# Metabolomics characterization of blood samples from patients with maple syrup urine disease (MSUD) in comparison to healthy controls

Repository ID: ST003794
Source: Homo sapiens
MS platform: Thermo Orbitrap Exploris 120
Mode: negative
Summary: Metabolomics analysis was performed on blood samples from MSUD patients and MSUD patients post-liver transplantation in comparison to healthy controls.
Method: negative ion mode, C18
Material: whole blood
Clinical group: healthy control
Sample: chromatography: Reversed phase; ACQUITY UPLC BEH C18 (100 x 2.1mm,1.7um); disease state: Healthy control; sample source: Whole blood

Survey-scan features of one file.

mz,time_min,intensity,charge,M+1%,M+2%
171.885,2.12,1.9e5,-,-,-
250.145,2.12,1.4e5,-,-,-
160.939,2.12,1.2e5,-,-,-
339.185,2.12,9.5e4,-,-,-
165.837,2.12,9.1e4,-,-,-
223.170,2.12,7.4e4,-,-,-
218.877,2.12,7.4e4,-,-,-
545.308,2.12,6.8e4,-,-,-
216.880,2.13,2.8e5,-,-,-
323.169,2.13,2.3e5,1,27,-
163.840,2.13,1.3e5,-,-,-
308.223,2.13,1.2e5,-,-,-
281.212,2.13,8.8e4,-,-,-
348.276,2.13,6.0e4,-,-,-
164.042,2.13,5.7e4,-,-,-
217.878,2.13,6.7e5,-,-,-
411.094,2.13,5.7e5,1,19,-
478.294,2.13,4.9e5,-,-,-
761.582,2.13,2.5e5,-,-,-
480.310,2.13,1.9e5,-,-,-
622.222,2.13,1.8e5,1,32,-
691.178,2.13,1.6e5,1,49,-
465.102,2.13,9.4e4,-,-,-
117.021,2.13,6.5e4,-,-,-
369.127,2.13,6.3e4,-,-,-
593.026,2.13,5.9e4,-,-,-
389.270,2.13,5.8e4,-,-,-
582.378,2.13,5.1e4,-,-,-
393.172,2.14,3.9e5,-,-,-
221.155,2.14,3.1e5,-,-,-
379.156,2.14,2.3e5,1,19,-
343.995,2.14,1.2e5,-,-,-
488.128,2.14,1.1e5,-,-,-
487.131,2.14,1.0e5,-,-,-
613.032,2.14,9.7e4,-,-,-
397.150,2.14,8.6e4,-,-,-
432.193,2.14,6.6e4,-,-,-
341.251,2.14,7.4e5,1,24,-
544.305,2.14,2.3e5,-,-,-
501.173,2.14,1.9e5,1,30,-
397.169,2.14,1.7e5,-,-,-
385.257,2.14,1.6e5,-,-,-
476.278,2.14,1.3e5,-,-,-
645.327,2.14,9.9e4,-,-,-
384.261,2.14,9.9e4,-,-,-
479.155,2.14,9.7e4,-,-,-
211.170,2.14,8.7e4,-,-,-
699.497,2.14,8.6e4,-,-,-
333.220,2.14,6.8e4,-,-,-
667.382,2.14,6.3e4,-,-,-
553.266,2.14,5.9e4,-,-,-
489.323,2.14,5.7e4,-,-,-
816.576,2.14,5.3e4,-,-,-
241.217,2.14,5.2e4,-,-,-
340.254,2.14,2.0e5,1,25,88
379.247,2.14,2.0e5,-,-,-
183.012,2.14,1.4e5,-,-,-
623.164,2.14,1.2e5,-,-,-
883.534,2.14,1.1e5,1,56,-
409.146,2.14,8.6e4,-,-,-
475.200,2.14,8.5e4,-,-,-
623.345,2.14,8.5e4,-,-,-
374.164,2.14,8.2e4,-,-,-
409.099,2.14,5.4e4,-,-,-
464.346,2.14,5.2e4,-,-,-
74.311,2.14,5.0e4,-,-,-
279.164,2.15,4.8e5,1,14,-
396.146,2.15,4.5e5,-,-,-
323.259,2.15,4.4e5,1,31,-
345.243,2.15,2.7e5,1,26,-
681.398,2.15,1.4e5,1,50,-
479.298,2.15,1.4e5,-,-,-
341.270,2.15,1.3e5,-,-,-
400.256,2.15,1.1e5,-,-,-
432.218,2.15,1.0e5,-,-,-
625.161,2.15,7.6e4,-,-,-
377.231,2.15,6.0e4,-,-,-
365.231,2.15,5.3e4,-,-,-
165.041,2.15,5.0e5,-,-,-
421.227,2.15,2.3e5,-,-,-
401.252,2.15,2.1e5,1,28,-
748.529,2.15,8.8e4,-,-,-
850.560,2.15,8.6e4,-,-,-
416.197,2.15,7.1e4,-,-,-
643.443,2.15,6.8e4,-,-,-
275.169,2.15,6.2e4,-,-,-
831.595,2.15,5.9e4,-,-,-
278.188,2.15,5.3e4,-,-,-
679.063,2.16,1.1e5,-,-,-
405.268,2.16,1.0e5,-,-,-
351.221,2.16,9.3e4,-,-,-
173.046,2.16,5.7e4,-,-,-
763.511,2.16,2.9e5,-,-,-
619.289,2.16,2.7e5,1,33,-
342.269,2.16,2.3e5,-,-,-
724.529,2.16,1.4e5,-,-,-
399.184,2.16,1.4e5,-,-,-
151.023,2.16,1.3e5,-,-,-
386.277,2.16,1.2e5,-,-,-
431.193,2.16,1.0e5,-,-,-
483.369,2.16,8.6e4,-,-,-
493.354,2.16,6.3e4,-,-,-
166.040,2.16,6.1e4,-,-,-
481.354,2.16,6.0e4,-,-,-
134.011,2.16,5.2e4,-,-,-
321.220,2.16,5.1e4,-,-,-
321.244,2.17,2.9e5,1,31,-
387.273,2.17,2.8e5,1,22,-
498.263,2.17,2.2e5,1,28,-
668.456,2.17,1.8e5,-,-,-
319.195,2.17,1.4e5,-,-,-
600.331,2.17,1.3e5,-,-,-
568.982,2.17,8.8e4,-,-,-
802.488,2.17,7.5e4,-,-,-
329.270,2.17,7.0e4,-,-,-
381.263,2.17,6.8e4,-,-,-
461.327,2.17,5.7e4,-,-,-
776.550,2.17,5.7e4,-,-,-
68.002,2.17,5.2e4,-,-,-
235.170,2.17,2.1e5,-,-,-
357.265,2.17,1.8e5,-,-,-
810.520,2.17,1.2e5,-,-,-
249.186,2.17,1.2e5,-,-,-
629.003,2.17,8.2e4,-,-,-
355.266,2.17,7.8e4,-,-,-
85.029,2.17,7.4e4,-,-,-
830.495,2.17,5.5e4,-,-,-
291.200,2.18,1.8e5,-,-,-
365.270,2.18,1.5e5,-,-,-
129.056,2.18,6.0e4,-,-,-
376.226,2.18,5.7e4,-,-,-
159.942,2.18,5.4e4,-,-,-
659.342,2.18,5.2e4,-,-,-
808.514,2.18,7.6e5,-,-,-
353.200,2.18,6.3e5,1,19,17
347.259,2.18,4.1e5,1,27,-
670.038,2.18,3.1e5,1,18,-
257.212,2.18,1.5e5,-,-,-
656.023,2.18,1.4e5,-,-,-
523.310,2.18,1.1e5,-,-,-
636.238,2.18,1.1e5,-,-,-
544.268,2.18,1.1e5,-,-,-
431.209,2.18,8.9e4,-,-,-
695.414,2.18,8.8e4,-,-,-
355.249,2.18,8.7e4,-,-,-
394.175,2.18,8.3e4,-,-,-
502.144,2.18,8.0e4,-,-,-
96.020,2.18,7.7e4,-,-,-
705.194,2.18,7.3e4,-,-,-
425.110,2.19,3.5e5,1,21,-
283.228,2.19,3.0e5,1,24,-
698.513,2.19,1.4e5,1,45,-
515.189,2.19,1.3e5,-,-,-
669.460,2.19,1.2e5,-,-,-
673.358,2.19,8.6e4,-,-,-
501.147,2.19,7.3e4,-,-,-
595.289,2.19,6.9e4,-,-,-
696.417,2.19,6.6e4,-,-,-
679.024,2.19,5.9e4,-,-,-
816.576,2.19,5.3e4,-,-,-
365.343,2.19,5.1e4,-,-,-
762.508,2.19,5.5e5,-,-,-
410.162,2.19,4.2e5,1,23,-
407.187,2.19,3.5e5,1,21,-
782.498,2.19,2.0e5,1,46,-
337.184,2.19,1.9e5,1,29,-
669.296,2.19,1.3e5,-,-,-
709.429,2.19,1.1e5,1,43,-
657.459,2.19,1.0e5,-,-,-
651.376,2.19,8.8e4,-,-,-
764.514,2.19,8.3e4,-,-,-
143.991,2.19,6.7e4,-,-,-
389.179,2.19,6.3e4,-,-,-
426.136,2.19,6.2e4,-,-,-
383.143,2.19,6.1e4,-,-,-
89.024,2.19,7.4e5,-,-,-
576.331,2.19,1.8e5,1,39,-
474.263,2.19,1.0e5,-,-,-
437.327,2.19,1.0e5,-,-,-
81.296,2.19,9.5e4,-,-,-
449.327,2.19,7.0e4,-,-,-
128.960,2.19,6.1e4,-,-,-
828.612,2.19,5.5e4,-,-,-
439.273,2.19,5.3e4,-,-,-
275.202,2.20,3.1e5,-,-,-
435.296,2.20,1.5e5,-,-,-
812.545,2.20,9.2e4,1,68,-
119.024,2.20,6.7e4,-,-,-
804.503,2.20,5.3e4,-,-,-
804.399,2.20,1.4e5,1,54,-
423.161,2.20,9.4e4,-,-,-
205.160,2.20,8.9e4,-,-,-
670.300,2.20,8.6e4,-,-,-
894.623,2.20,8.0e4,-,-,-
345.211,2.20,7.5e4,-,-,-
388.180,2.20,6.8e4,-,-,-
435.312,2.20,6.2e4,-,-,-
804.576,2.20,5.5e4,-,-,-
225.186,2.21,3.5e5,1,19,-
397.227,2.21,3.3e5,1,20,-
